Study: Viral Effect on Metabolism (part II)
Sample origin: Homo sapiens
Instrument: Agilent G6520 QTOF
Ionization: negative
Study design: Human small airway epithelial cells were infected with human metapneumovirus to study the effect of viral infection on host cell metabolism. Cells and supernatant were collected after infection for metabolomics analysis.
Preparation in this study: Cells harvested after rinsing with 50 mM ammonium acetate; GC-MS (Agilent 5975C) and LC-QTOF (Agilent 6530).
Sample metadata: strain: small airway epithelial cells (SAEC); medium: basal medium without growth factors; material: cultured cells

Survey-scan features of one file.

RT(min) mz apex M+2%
31.57 475.298 1.7e3 -
31.57 294.182 1.5e3 -
31.59 345.000 1.8e3 -
31.61 457.107 1.4e3 -
31.61 191.021 1.2e3 -
31.62 391.237 1.5e3 -
31.64 235.046 2.0e3 -
31.64 119.136 1.2e3 -
31.64 405.090 1.1e3 -
31.66 449.286 1.4e3 -
31.66 210.922 1.4e3 -
31.67 367.069 1.2e3 -
31.69 344.997 1.5e3 -
31.69 234.048 1.4e3 -
31.69 489.297 1.2e3 -
31.69 435.269 1.2e3 -
31.71 269.247 1.6e3 -
31.72 195.041 1.7e3 -
31.72 183.008 1.2e3 -
31.72 609.360 1.1e3 -
31.74 341.029 1.9e3 -
31.74 215.037 1.9e3 -
31.79 444.973 1.7e3 -
31.79 287.045 1.4e3 -
31.79 441.111 1.3e3 -
31.82 267.147 1.7e3 -
31.82 352.088 1.5e3 -
31.84 366.105 1.3e3 -
31.87 208.935 1.9e3 -
31.87 263.102 1.8e3 -
31.87 183.005 1.2e3 -
31.87 285.265 1.2e3 -
31.89 591.340 1.2e3 -
31.91 244.984 1.2e3 -
31.94 334.144 2.1e3 -
31.94 449.287 1.3e3 -
31.94 315.252 1.1e3 -
31.96 443.088 1.4e3 -
31.99 463.286 1.2e3 -
32.02 235.046 1.6e3 -
32.02 377.189 1.6e3 -
32.02 365.253 1.4e3 -
32.02 234.050 1.3e3 -
32.04 286.048 2.2e3 -
32.04 221.033 2.1e3 -
32.04 383.119 1.7e3 -
32.04 372.111 1.5e3 -
32.04 138.939 1.2e3 -
32.06 255.025 2.1e3 -
32.07 156.948 1.5e3 -
32.07 449.281 1.4e3 -
32.07 446.271 1.3e3 -
32.07 277.057 1.2e3 -
32.07 489.296 1.2e3 -
32.09 250.033 1.4e3 -
32.09 117.000 1.3e3 -
32.11 316.063 1.3e3 -
32.12 352.090 1.8e3 -
32.12 195.041 1.4e3 -
32.12 388.135 1.4e3 -
32.14 289.120 1.4e3 -
32.14 366.107 1.3e3 -
32.16 443.089 1.5e3 -
32.17 591.333 1.1e3 -
32.17 212.072 1.1e3 -
32.19 254.073 1.2e3 -
32.19 356.994 1.1e3 -
32.21 255.027 1.7e3 -
32.21 487.283 1.1e3 -
32.22 480.970 1.3e3 -
32.26 276.051 1.3e3 -
32.26 194.987 1.3e3 -
32.26 417.263 1.2e3 -
32.27 462.278 1.3e3 -
32.29 235.044 2.1e3 -
32.29 254.076 1.3e3 -
32.31 210.921 1.2e3 -
32.32 276.049 1.6e3 -
32.32 289.114 1.2e3 -
32.32 250.034 1.1e3 -
32.34 248.051 2.1e3 -
32.36 369.101 1.7e3 -
32.39 367.071 1.3e3 -
32.41 345.003 1.7e3 -
32.41 248.053 1.7e3 -
32.41 434.283 1.4e3 -
32.41 287.045 1.3e3 -
32.42 365.246 1.3e3 -
32.42 592.335 1.1e3 -
32.44 261.127 1.6e3 -
32.44 156.952 1.4e3 -
32.44 430.978 1.3e3 -
32.46 286.912 1.3e3 -
32.49 287.101 1.9e3 -
32.49 462.273 1.2e3 -
32.51 434.287 1.5e3 -
32.51 277.054 1.3e3 -
32.51 125.007 1.1e3 -
32.52 221.030 2.2e3 -
32.52 171.102 1.3e3 -
